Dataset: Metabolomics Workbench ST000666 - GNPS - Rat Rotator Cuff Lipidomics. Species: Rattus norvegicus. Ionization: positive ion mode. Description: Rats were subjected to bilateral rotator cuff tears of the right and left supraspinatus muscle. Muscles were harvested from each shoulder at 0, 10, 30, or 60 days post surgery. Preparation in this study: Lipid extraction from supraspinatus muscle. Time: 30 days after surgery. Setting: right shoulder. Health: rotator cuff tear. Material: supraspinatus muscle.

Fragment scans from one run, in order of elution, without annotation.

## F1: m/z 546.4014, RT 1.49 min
{"msms": {"133.085": 1, "165.090": 2, "177.112": 2, "184.073": 34, "209.117": 1, "247.206": 3, "291.232": 5, "335.259": 2, "403.233": 6, "528.346": 3, "529.374": 29, "544.674": 1, "546.398": 100}}

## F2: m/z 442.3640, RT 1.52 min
{"msms": {"59.063": 53, "185.081": 24, "195.037": 14, "217.035": 9, "259.155": 15, "329.158": 16, "336.299": 9, "348.286": 9, "361.222": 9, "371.054": 29, "403.239": 15, "403.359": 13, "425.315": 8, "442.363": 100}}

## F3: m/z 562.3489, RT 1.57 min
{"msms": {"184.073": 19, "195.035": 27, "315.181": 2, "356.295": 2, "415.286": 100, "441.319": 4, "458.341": 6, "497.344": 6, "498.347": 28, "504.348": 3, "556.304": 52, "556.396": 3, "556.437": 5, "562.348": 33}}

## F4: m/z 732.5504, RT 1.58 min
{"msms": {"184.072": 47, "195.036": 17, "415.285": 32, "498.352": 12, "539.415": 5, "556.307": 24, "562.231": 5, "562.350": 45, "614.181": 87, "672.136": 7, "672.242": 18, "674.231": 4, "715.516": 11, "732.550": 100}}

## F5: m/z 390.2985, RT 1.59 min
{"msms": {"116.969": 6, "152.985": 3, "195.035": 100, "196.039": 38, "237.082": 29, "330.011": 2, "354.047": 4, "372.057": 11, "390.298": 57}}

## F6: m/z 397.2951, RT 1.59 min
{"msms": {"59.064": 2, "195.035": 82, "196.038": 48, "201.106": 3, "237.082": 14, "237.098": 5, "330.006": 3, "372.053": 19, "390.068": 3, "390.149": 5, "390.299": 100, "390.332": 2, "395.711": 3}}

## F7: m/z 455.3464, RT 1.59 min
{"msms": {"59.063": 9, "195.036": 34, "196.039": 13, "237.083": 14, "257.247": 3, "282.282": 4, "313.275": 100, "313.303": 9, "314.280": 18, "355.231": 5, "372.062": 5, "390.298": 52, "436.279": 3, "436.298": 4}}

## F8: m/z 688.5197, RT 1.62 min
{"msms": {"184.073": 24, "478.327": 10, "496.342": 100, "509.379": 3, "554.392": 6, "555.145": 2, "614.169": 5, "630.192": 12, "650.138": 32, "650.229": 3, "650.404": 53, "650.471": 4, "671.509": 5, "688.520": 39}}

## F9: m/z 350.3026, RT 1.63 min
{"msms": {"235.204": 3, "240.269": 19, "315.270": 3, "332.220": 4, "332.331": 100, "333.282": 8, "350.307": 14}}

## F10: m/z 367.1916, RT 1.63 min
{"msms": {"56.969": 2, "59.064": 3, "235.205": 8, "237.087": 3, "240.268": 14, "309.043": 4, "332.290": 3, "332.332": 100, "333.281": 20, "350.265": 7, "350.303": 18, "367.195": 93}}

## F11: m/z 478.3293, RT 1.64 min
{"msms": {"212.164": 3, "226.181": 5, "332.331": 13, "333.279": 19, "337.277": 3, "350.304": 18, "351.293": 6, "367.192": 14, "368.198": 11, "368.317": 22, "419.260": 8, "427.306": 3, "444.369": 84, "478.329": 100}}

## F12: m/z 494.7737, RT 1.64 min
{"msms": {"163.019": 2, "184.074": 3, "332.330": 8, "333.279": 14, "350.307": 11, "351.291": 4, "367.195": 10, "368.199": 5, "368.314": 5, "368.335": 5, "419.263": 7, "444.367": 45, "478.274": 3, "478.331": 100}}

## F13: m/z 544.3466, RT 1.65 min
{"msms": {"146.980": 7, "184.073": 27, "185.076": 5, "186.076": 4, "339.288": 4, "361.273": 3, "421.253": 6, "480.345": 12, "485.266": 14, "496.766": 3, "498.348": 100, "524.343": 32, "524.376": 6, "544.339": 39}}

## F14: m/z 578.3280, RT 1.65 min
{"msms": {"146.982": 10, "184.072": 9, "339.288": 17, "478.334": 8, "480.331": 14, "485.264": 29, "498.346": 100, "518.318": 8, "520.345": 8, "524.333": 10, "524.360": 22, "524.396": 13, "544.334": 83, "578.332": 74}}

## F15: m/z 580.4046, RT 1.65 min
{"msms": {"184.072": 100, "339.287": 6, "421.222": 4, "480.293": 4, "480.338": 5, "485.268": 13, "498.346": 46, "504.338": 6, "520.330": 3, "522.355": 71, "524.350": 19, "544.338": 43, "578.272": 7, "578.331": 58}}

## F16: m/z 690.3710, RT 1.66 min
{"msms": {"184.073": 21, "419.188": 3, "449.199": 4, "478.260": 6, "478.332": 5, "496.340": 100, "522.356": 5, "534.283": 5, "578.332": 4, "580.365": 7, "594.310": 60, "594.375": 30, "630.197": 3, "690.368": 13}}

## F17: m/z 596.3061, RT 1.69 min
{"msms": {"184.073": 34, "185.076": 8, "186.078": 5, "341.307": 6, "364.262": 3, "450.201": 3, "455.338": 100, "478.260": 3, "480.265": 7, "496.343": 6, "534.290": 7, "536.299": 10, "538.355": 3, "560.336": 4}}

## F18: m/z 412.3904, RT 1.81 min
{"msms": {"59.063": 100, "217.018": 6, "218.021": 7, "333.301": 34, "350.217": 5, "350.304": 6, "350.327": 7, "412.391": 82}}

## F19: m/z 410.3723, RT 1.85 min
{"msms": {"59.063": 100, "149.023": 44, "151.092": 17, "167.034": 12, "291.181": 21, "299.194": 11, "322.271": 75, "333.210": 24, "333.240": 24, "333.302": 26, "333.334": 57, "333.363": 9, "352.332": 15, "410.376": 59}}

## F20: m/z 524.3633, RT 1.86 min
{"msms": {"184.073": 65, "185.076": 4, "186.076": 2, "407.336": 2, "492.349": 6, "506.359": 4, "510.357": 100, "524.363": 44}}

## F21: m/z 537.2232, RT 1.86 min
{"msms": {"184.072": 33, "185.076": 6, "186.079": 4, "232.982": 4, "343.196": 22, "463.222": 3, "477.187": 10, "492.352": 5, "506.354": 9, "510.358": 100, "524.260": 7, "524.281": 3, "524.361": 78, "537.228": 46}}

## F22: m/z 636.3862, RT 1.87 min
{"msms": {"184.073": 64, "441.990": 3, "485.263": 3, "496.333": 2, "544.341": 4, "548.327": 2, "548.370": 3, "594.381": 15, "618.010": 3, "620.330": 4, "620.395": 24, "620.449": 2, "622.411": 82, "636.389": 100}}

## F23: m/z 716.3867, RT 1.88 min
{"msms": {"184.074": 34, "441.991": 4, "522.356": 8, "548.366": 3, "594.379": 5, "618.011": 3, "620.326": 3, "620.389": 11, "622.337": 2, "622.365": 3, "622.410": 33, "634.385": 2, "636.188": 2, "636.390": 100}}

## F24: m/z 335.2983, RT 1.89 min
{"msms": {"211.208": 2, "252.270": 12, "259.065": 2, "264.267": 9, "265.252": 2, "282.279": 100, "283.261": 4, "300.292": 13, "301.016": 2}}

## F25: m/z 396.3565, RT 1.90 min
{"msms": {"59.063": 27, "149.022": 21, "201.046": 3, "282.282": 4, "335.128": 2, "335.296": 8, "343.195": 100, "361.206": 7, "379.329": 6, "396.356": 21}}

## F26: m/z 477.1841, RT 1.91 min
{"msms": {"149.024": 11, "195.037": 4, "220.059": 6, "319.196": 22, "335.192": 4, "337.202": 8, "343.194": 58, "343.282": 5, "379.206": 8, "379.310": 4, "396.300": 6, "396.359": 22, "417.167": 6, "477.186": 100}}

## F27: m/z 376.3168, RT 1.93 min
{"msms": {"175.147": 1, "205.193": 1, "219.213": 2, "221.225": 1, "226.219": 1, "245.227": 1, "254.252": 1, "301.289": 11, "319.194": 4, "319.300": 33, "335.171": 2, "336.327": 44, "337.204": 3, "376.319": 100}}

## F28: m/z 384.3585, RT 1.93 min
{"msms": {"59.063": 22, "301.286": 8, "319.193": 2, "319.301": 17, "336.327": 20, "343.191": 2, "376.176": 2, "376.274": 2, "376.319": 100, "384.359": 13}}

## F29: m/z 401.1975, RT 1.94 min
{"msms": {"301.287": 5, "318.311": 4, "319.194": 14, "319.300": 14, "336.328": 28, "337.204": 7, "343.191": 2, "343.212": 3, "367.266": 3, "367.327": 3, "376.318": 100, "384.363": 22, "401.197": 42}}

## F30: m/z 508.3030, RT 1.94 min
{"msms": {"319.195": 23, "336.329": 22, "337.215": 14, "343.199": 10, "367.286": 45, "376.318": 100, "384.361": 19, "401.196": 56, "401.360": 16, "443.253": 36, "459.250": 17, "502.293": 24, "502.327": 82, "508.309": 19}}

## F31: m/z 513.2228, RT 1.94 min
{"msms": {"184.072": 24, "185.076": 14, "186.076": 14, "232.984": 15, "319.196": 24, "367.285": 40, "376.319": 51, "384.363": 13, "401.198": 38, "459.250": 13, "502.294": 17, "502.334": 24, "508.301": 16, "513.225": 100}}

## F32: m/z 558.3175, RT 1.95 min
{"msms": {"184.070": 8, "269.003": 12, "319.197": 10, "367.284": 14, "376.318": 15, "401.197": 15, "417.302": 100, "495.345": 8, "502.299": 8, "502.329": 8, "512.361": 11, "513.226": 68, "513.365": 87, "558.323": 57}}

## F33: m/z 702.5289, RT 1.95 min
{"msms": {"184.073": 13, "319.193": 4, "367.285": 8, "401.194": 4, "417.300": 90, "502.331": 6, "512.366": 8, "513.226": 26, "513.367": 37, "519.410": 8, "558.322": 47, "642.315": 7, "685.508": 12, "702.538": 100}}

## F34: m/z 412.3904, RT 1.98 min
{"msms": {"59.063": 100, "165.091": 2, "177.092": 3, "191.105": 2, "217.017": 3, "218.021": 2, "265.182": 2, "321.243": 2, "335.259": 2, "391.320": 3, "402.357": 3, "409.334": 24, "412.390": 68}}

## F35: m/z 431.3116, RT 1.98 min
{"msms": {"195.036": 33, "218.024": 2, "237.083": 49, "371.213": 3, "402.357": 2, "409.330": 12, "411.099": 2, "412.340": 2, "412.390": 100, "431.314": 57}}

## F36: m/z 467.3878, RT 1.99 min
{"msms": {"59.063": 28, "195.035": 40, "237.082": 42, "237.108": 2, "369.211": 5, "409.335": 5, "412.389": 63, "429.959": 4, "431.187": 4, "431.314": 100, "431.357": 3, "431.388": 2, "467.382": 25}}

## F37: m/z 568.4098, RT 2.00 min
{"msms": {"184.073": 11, "374.303": 3, "482.361": 11, "492.345": 6, "510.356": 100, "568.409": 9}}

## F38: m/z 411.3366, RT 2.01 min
{"msms": {"59.063": 100, "60.066": 10, "217.018": 36, "309.228": 2, "352.322": 3}}

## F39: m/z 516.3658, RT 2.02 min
{"msms": {"166.063": 4, "184.073": 100, "258.111": 3, "327.290": 11, "433.275": 4, "457.290": 3, "492.347": 28, "510.357": 63, "516.366": 9}}

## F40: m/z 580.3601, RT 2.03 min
{"msms": {"184.072": 37, "195.036": 8, "327.293": 3, "433.205": 2, "473.265": 45, "489.240": 18, "492.273": 3, "516.378": 3, "522.350": 3, "530.363": 4, "532.339": 65, "548.312": 100, "548.370": 45, "580.358": 60}}

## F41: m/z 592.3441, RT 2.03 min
{"msms": {"104.107": 5, "184.073": 40, "195.037": 5, "390.276": 5, "439.352": 4, "473.264": 39, "489.238": 21, "492.277": 4, "522.367": 3, "532.339": 71, "548.315": 100, "548.374": 43, "580.361": 99, "592.347": 39}}

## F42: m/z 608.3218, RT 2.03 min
{"msms": {"104.108": 4, "184.074": 4, "433.206": 3, "463.216": 4, "473.264": 5, "489.236": 6, "492.277": 7, "532.339": 10, "548.309": 22, "548.369": 7, "580.363": 14, "592.349": 12, "592.391": 3, "608.326": 100}}

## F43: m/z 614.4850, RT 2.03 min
{"msms": {"433.201": 4, "463.216": 6, "473.267": 5, "489.233": 4, "492.276": 9, "532.341": 9, "548.309": 21, "548.373": 3, "555.170": 4, "580.362": 10, "592.348": 5, "597.458": 5, "608.325": 100, "614.478": 41}}

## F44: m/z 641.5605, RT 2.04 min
{"msms": {"473.261": 9, "492.274": 9, "532.339": 14, "548.308": 18, "555.171": 9, "565.498": 7, "580.377": 7, "592.351": 7, "597.464": 13, "608.325": 100, "614.179": 65, "614.338": 8, "614.484": 66, "641.560": 29}}

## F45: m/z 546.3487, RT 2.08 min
{"msms": {"195.035": 100, "410.375": 23, "546.351": 31}}

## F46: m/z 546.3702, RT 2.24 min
{"msms": {"146.981": 21, "195.036": 44, "245.227": 2, "263.238": 3, "295.195": 9, "313.205": 33, "331.215": 5, "337.276": 4, "341.306": 37, "355.220": 4, "355.281": 7, "487.280": 100, "505.206": 4, "544.624": 4}}

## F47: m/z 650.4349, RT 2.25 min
{"msms": {"184.073": 26, "195.035": 1, "341.306": 2, "487.281": 5, "546.354": 15, "648.388": 1, "650.440": 100}}

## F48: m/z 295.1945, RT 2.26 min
{"msms": {"56.968": 4, "59.065": 2, "71.952": 1, "72.961": 2, "101.107": 3, "116.967": 9, "195.035": 48, "211.095": 2, "212.142": 1, "215.095": 1, "225.118": 2, "237.082": 44, "241.110": 2, "295.194": 100}}

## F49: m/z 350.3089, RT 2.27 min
{"msms": {"151.097": 7, "195.036": 3, "237.082": 4, "295.194": 31, "313.206": 100, "315.267": 3, "331.222": 13, "333.282": 5, "333.298": 2, "336.276": 4, "336.303": 2, "350.309": 12}}

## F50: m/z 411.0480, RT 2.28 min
{"msms": {"59.064": 13, "217.017": 100, "269.001": 2, "295.195": 22, "313.206": 60, "331.214": 6, "336.220": 4, "377.198": 8, "377.265": 9, "377.321": 3, "411.046": 15}}

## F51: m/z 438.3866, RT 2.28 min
{"msms": {"217.018": 100, "239.149": 4, "295.198": 14, "296.197": 6, "313.204": 49, "314.205": 5, "314.230": 4, "331.217": 4, "377.195": 6, "377.269": 9, "378.201": 6, "411.047": 18, "411.382": 19, "421.352": 13}}

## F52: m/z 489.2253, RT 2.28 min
{"msms": {"217.017": 66, "232.982": 24, "239.151": 10, "250.994": 13, "295.192": 14, "313.207": 37, "314.211": 13, "331.211": 9, "378.203": 10, "411.043": 14, "411.375": 10, "421.350": 17, "438.378": 14, "489.224": 100}}

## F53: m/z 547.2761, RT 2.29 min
{"msms": {"184.073": 54, "195.037": 4, "232.983": 3, "250.991": 2, "489.225": 15, "506.361": 8, "524.372": 100}}

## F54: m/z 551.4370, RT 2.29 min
{"msms": {"184.074": 18, "195.035": 5, "250.991": 5, "269.005": 5, "295.194": 3, "313.205": 3, "445.027": 5, "489.224": 27, "491.235": 3, "506.361": 9, "524.372": 100, "547.274": 7, "547.356": 17, "551.443": 4}}

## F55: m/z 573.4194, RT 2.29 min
{"msms": {"184.073": 10, "269.004": 6, "309.055": 5, "313.209": 8, "453.184": 5, "488.281": 4, "489.222": 31, "491.216": 6, "513.110": 8, "524.375": 100, "547.276": 16, "547.364": 14, "551.435": 11, "573.422": 39}}

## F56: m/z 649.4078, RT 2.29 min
{"msms": {"195.033": 7, "313.207": 8, "319.193": 6, "453.182": 14, "488.284": 7, "489.227": 28, "513.204": 7, "513.228": 9, "524.375": 100, "547.277": 7, "547.362": 21, "551.419": 9, "573.419": 58, "649.404": 70}}

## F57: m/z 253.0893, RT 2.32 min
{"msms": {"59.064": 40, "116.969": 34, "134.978": 3, "152.989": 2, "195.036": 100, "196.040": 3, "253.090": 8}}

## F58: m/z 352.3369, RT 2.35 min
{"msms": {"57.073": 4, "67.056": 6, "81.071": 9, "95.087": 9, "109.102": 8, "123.117": 4, "137.132": 3, "195.036": 40, "209.190": 4, "237.084": 17, "307.303": 3, "317.285": 12, "334.312": 5, "335.295": 100}}

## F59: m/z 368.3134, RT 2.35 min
{"msms": {"195.034": 7, "209.187": 2, "223.176": 3, "237.086": 3, "237.193": 2, "299.272": 3, "317.287": 7, "333.277": 3, "333.296": 4, "335.295": 77, "335.329": 2, "351.288": 6, "352.321": 100, "368.317": 13}}

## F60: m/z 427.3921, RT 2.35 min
{"msms": {"59.062": 4, "307.307": 4, "317.282": 5, "324.324": 12, "333.204": 2, "333.275": 5, "335.295": 32, "351.287": 5, "352.287": 2, "352.320": 46, "368.225": 5, "368.318": 24, "374.304": 100, "427.390": 4}}

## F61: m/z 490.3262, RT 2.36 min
{"msms": {"317.282": 6, "318.318": 4, "324.328": 23, "335.293": 50, "336.321": 5, "342.922": 4, "352.324": 46, "374.301": 100, "374.347": 6, "427.345": 6, "427.375": 8, "427.397": 4, "445.017": 6, "490.330": 19}}

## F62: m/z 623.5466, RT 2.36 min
{"msms": {"184.073": 4, "195.035": 26, "268.948": 5, "310.997": 6, "324.326": 4, "329.009": 13, "335.297": 5, "352.322": 8, "353.047": 4, "371.056": 100, "374.304": 12, "563.320": 8, "565.092": 5, "623.555": 6}}

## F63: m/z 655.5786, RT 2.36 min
{"msms": {"195.037": 12, "329.008": 11, "352.323": 7, "371.055": 66, "374.306": 11, "507.298": 10, "563.320": 15, "565.089": 6, "579.511": 21, "597.516": 7, "623.344": 100, "623.391": 8, "623.519": 10, "655.574": 72}}

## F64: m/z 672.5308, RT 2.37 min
{"msms": {"184.072": 8, "371.055": 27, "374.308": 5, "459.277": 4, "563.324": 4, "579.514": 19, "613.347": 4, "614.183": 29, "623.342": 50, "623.418": 5, "623.554": 7, "655.503": 14, "655.574": 57, "672.528": 100}}

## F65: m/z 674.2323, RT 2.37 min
{"msms": {"557.167": 4, "614.182": 18, "616.178": 100, "623.345": 5, "655.499": 3, "655.576": 5, "672.426": 8, "672.527": 18, "674.227": 31}}

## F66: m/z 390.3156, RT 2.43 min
{"msms": {"116.968": 14, "134.979": 4, "195.034": 87, "196.038": 100, "212.198": 4, "238.212": 4, "301.290": 9, "319.298": 23, "319.316": 6, "336.324": 27, "354.335": 15, "355.331": 5, "372.058": 23, "390.312": 24}}

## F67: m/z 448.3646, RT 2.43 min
{"msms": {"59.063": 37, "195.035": 100, "196.039": 94, "254.092": 8, "301.294": 13, "319.300": 37, "336.324": 44, "354.330": 6, "372.053": 27, "372.068": 9, "372.307": 6, "390.290": 10, "390.309": 40, "448.366": 28}}

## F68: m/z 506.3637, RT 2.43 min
{"msms": {"163.014": 4, "195.036": 30, "196.039": 28, "319.300": 16, "336.327": 19, "355.316": 5, "372.057": 14, "372.300": 6, "390.274": 4, "390.311": 11, "390.330": 7, "448.340": 7, "448.366": 8, "506.362": 100}}

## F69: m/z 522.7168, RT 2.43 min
{"msms": {"104.110": 3, "184.072": 6, "195.037": 8, "196.037": 10, "319.301": 5, "336.325": 8, "372.055": 6, "390.309": 12, "447.287": 6, "448.374": 11, "459.222": 4, "477.223": 6, "506.306": 6, "506.363": 100}}

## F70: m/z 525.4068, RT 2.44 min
{"msms": {"86.097": 3, "104.107": 15, "105.110": 4, "184.073": 100, "185.076": 20, "258.110": 2, "341.305": 5, "342.309": 5, "506.364": 8, "507.365": 41, "523.722": 5}}

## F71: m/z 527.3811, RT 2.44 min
{"msms": {"184.073": 48, "185.076": 15, "186.078": 3, "342.310": 4, "507.366": 20, "509.369": 3, "525.376": 100, "527.381": 33}}

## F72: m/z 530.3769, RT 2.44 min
{"msms": {"104.106": 2, "184.073": 18, "185.075": 7, "186.076": 6, "187.082": 2, "341.306": 2, "342.305": 3, "347.311": 2, "471.307": 17, "507.365": 18, "509.376": 4, "525.375": 100, "527.380": 69, "530.380": 54}}

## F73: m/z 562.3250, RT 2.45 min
{"msms": {"104.107": 2, "341.306": 8, "487.280": 79, "503.255": 10, "546.354": 100, "562.327": 53}}

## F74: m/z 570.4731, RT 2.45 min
{"msms": {"311.294": 3, "341.306": 6, "376.318": 7, "443.244": 3, "487.281": 66, "503.254": 20, "546.354": 100, "562.212": 3, "562.328": 97, "570.472": 23}}

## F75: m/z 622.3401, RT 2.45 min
{"msms": {"104.106": 4, "184.072": 45, "215.128": 4, "311.296": 8, "376.323": 10, "447.215": 5, "487.281": 55, "503.255": 24, "506.295": 11, "546.353": 73, "562.325": 100, "570.333": 5, "570.473": 27, "622.340": 74}}

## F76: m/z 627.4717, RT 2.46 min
{"msms": {"104.107": 5, "184.073": 29, "376.320": 6, "447.213": 9, "477.228": 7, "487.280": 23, "503.245": 12, "506.297": 11, "546.353": 31, "562.324": 45, "570.461": 10, "622.341": 100, "622.409": 98, "627.470": 57}}

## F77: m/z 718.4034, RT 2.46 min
{"msms": {"184.073": 14, "477.230": 3, "487.279": 5, "506.287": 4, "506.357": 5, "524.372": 100, "546.356": 9, "562.325": 7, "562.347": 4, "570.472": 4, "622.344": 35, "622.409": 20, "627.468": 26, "718.406": 18}}

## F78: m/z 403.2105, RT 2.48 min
{"msms": {"321.210": 100, "339.222": 80, "353.238": 2, "362.237": 7, "381.267": 3, "403.213": 53}}

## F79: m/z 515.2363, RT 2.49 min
{"msms": {"146.872": 2, "148.889": 3, "232.983": 10, "250.993": 10, "269.004": 11, "287.015": 1, "321.210": 11, "339.221": 12, "362.239": 1, "381.268": 1, "385.288": 2, "403.214": 7, "497.343": 1, "515.239": 100}}

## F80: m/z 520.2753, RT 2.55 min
{"msms": {"136.931": 3, "341.307": 16, "354.335": 3, "381.300": 3, "403.202": 4, "421.198": 2, "443.255": 18, "459.220": 11, "461.266": 78, "477.230": 34, "479.200": 25, "497.213": 9, "504.307": 100, "520.274": 55}}

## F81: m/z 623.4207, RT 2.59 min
{"msms": {"59.063": 2, "184.073": 17, "435.304": 5, "532.380": 9, "547.353": 2, "550.386": 100, "623.417": 53}}

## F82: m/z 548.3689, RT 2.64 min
{"msms": {"195.036": 88, "218.023": 2, "412.306": 2, "412.348": 5, "412.389": 100, "424.377": 5, "548.366": 14}}

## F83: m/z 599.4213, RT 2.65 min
{"msms": {"59.062": 11, "195.036": 100, "411.304": 19, "412.392": 91, "424.355": 2, "424.392": 3, "523.354": 7, "541.354": 3, "541.373": 5, "548.365": 21, "548.402": 4, "599.422": 69}}

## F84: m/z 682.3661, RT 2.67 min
{"msms": {"525.181": 8, "581.244": 33, "618.183": 2, "637.307": 51, "654.336": 6, "659.286": 100, "682.368": 31}}

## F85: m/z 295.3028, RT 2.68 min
{"msms": {"81.069": 2, "101.107": 3, "116.968": 13, "134.977": 2, "149.022": 10, "195.036": 100, "201.046": 6, "219.055": 3, "237.083": 62, "279.093": 18, "295.304": 10}}

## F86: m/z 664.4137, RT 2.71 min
{"msms": {"184.073": 34, "336.325": 2, "354.339": 5, "376.319": 14, "399.394": 3, "533.346": 4, "533.431": 100, "664.422": 77}}

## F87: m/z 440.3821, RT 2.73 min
{"msms": {"59.063": 25, "195.122": 14, "247.241": 16, "265.251": 9, "282.280": 87, "380.250": 13, "391.342": 100, "408.368": 17}}

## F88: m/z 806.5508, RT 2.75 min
{"msms": {"184.072": 23, "195.035": 4, "330.010": 2, "371.057": 6, "372.058": 16, "425.328": 4, "520.382": 2, "538.388": 34, "538.440": 2, "548.375": 3, "566.081": 3, "566.383": 21, "788.537": 4, "806.559": 100}}

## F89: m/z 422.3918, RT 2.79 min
{"msms": {"89.060": 5, "151.096": 23, "265.252": 2, "319.286": 100, "339.219": 4, "339.290": 3, "345.313": 4, "357.302": 3, "363.328": 29, "380.236": 6, "380.285": 9, "380.354": 41, "405.359": 26, "422.386": 20}}

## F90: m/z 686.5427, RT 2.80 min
{"msms": {"151.094": 2, "177.111": 3, "184.073": 5, "299.293": 2, "319.285": 41, "339.221": 1, "363.327": 4, "380.356": 7, "405.308": 2, "405.357": 13, "422.385": 11, "459.282": 1, "669.511": 16, "686.543": 100}}

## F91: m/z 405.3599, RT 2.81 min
{"msms": {"59.061": 77, "89.064": 14, "149.022": 51, "149.130": 9, "151.093": 7, "195.035": 100, "200.997": 10, "211.034": 71, "236.135": 22, "239.146": 11, "256.958": 17, "269.018": 23, "323.227": 13, "323.239": 19}}
